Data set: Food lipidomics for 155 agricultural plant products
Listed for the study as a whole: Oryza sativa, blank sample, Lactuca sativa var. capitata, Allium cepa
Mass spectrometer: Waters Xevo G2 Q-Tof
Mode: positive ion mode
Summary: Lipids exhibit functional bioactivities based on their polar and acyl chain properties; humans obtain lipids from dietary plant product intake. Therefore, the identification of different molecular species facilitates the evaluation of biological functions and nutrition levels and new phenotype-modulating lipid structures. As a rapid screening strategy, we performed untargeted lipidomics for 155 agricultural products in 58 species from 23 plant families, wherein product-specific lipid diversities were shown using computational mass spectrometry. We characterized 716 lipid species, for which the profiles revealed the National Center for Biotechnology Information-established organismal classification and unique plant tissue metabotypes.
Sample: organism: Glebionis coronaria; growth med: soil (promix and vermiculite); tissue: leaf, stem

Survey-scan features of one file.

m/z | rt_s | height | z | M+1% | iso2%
618.423 | 88 | 4.6e2 | 1 | 61 | -
602.427 | 88 | 3.6e2 | - | - | -
554.280 | 88 | 3.0e2 | - | - | -
335.257 | 89 | 9.1e2 | - | - | -
601.435 | 89 | 7.9e2 | - | - | -
277.220 | 89 | 5.0e2 | - | - | -
149.019 | 89 | 4.0e2 | - | - | -
519.341 | 89 | 3.5e2 | - | - | -
171.150 | 89 | 3.3e2 | - | - | -
600.408 | 89 | 8.6e2 | - | - | -
383.253 | 89 | 3.2e2 | - | - | -
498.299 | 90 | 8.6e2 | - | - | -
574.388 | 90 | 6.6e2 | - | - | -
1051.616 | 90 | 5.4e2 | - | - | -
355.279 | 90 | 3.5e2 | - | - | -
262.227 | 90 | 3.1e2 | - | - | -
383.260 | 90 | 4.0e2 | - | - | -
144.984 | 90 | 3.8e2 | - | - | -
832.624 | 91 | 5.8e2 | 1 | 48 | -
144.981 | 92 | 5.4e2 | - | - | -
267.194 | 92 | 5.1e2 | - | - | -
277.210 | 92 | 4.4e2 | - | - | -
170.129 | 92 | 5.1e2 | - | - | -
621.229 | 92 | 2.9e2 | - | - | -
602.417 | 92 | 4.8e2 | - | - | -
1004.272 | 92 | 6.8e2 | - | - | -
181.125 | 92 | 3.2e2 | - | - | -
1008.056 | 92 | 3.1e2 | - | - | -
139.043 | 92 | 3.0e2 | - | - | -
199.169 | 93 | 3.3e2 | - | - | -
1004.549 | 93 | 1.3e3 | - | - | -
1004.311 | 93 | 1.0e3 | - | - | -
1003.799 | 93 | 4.2e2 | - | - | -
1338.404 | 94 | 4.0e2 | - | - | -
575.384 | 94 | 3.7e2 | - | - | -
149.023 | 94 | 7.9e2 | - | - | -
602.401 | 94 | 4.6e2 | - | - | -
602.431 | 94 | 3.5e2 | - | - | -
546.365 | 95 | 1.1e3 | - | - | -
600.430 | 95 | 5.5e2 | - | - | -
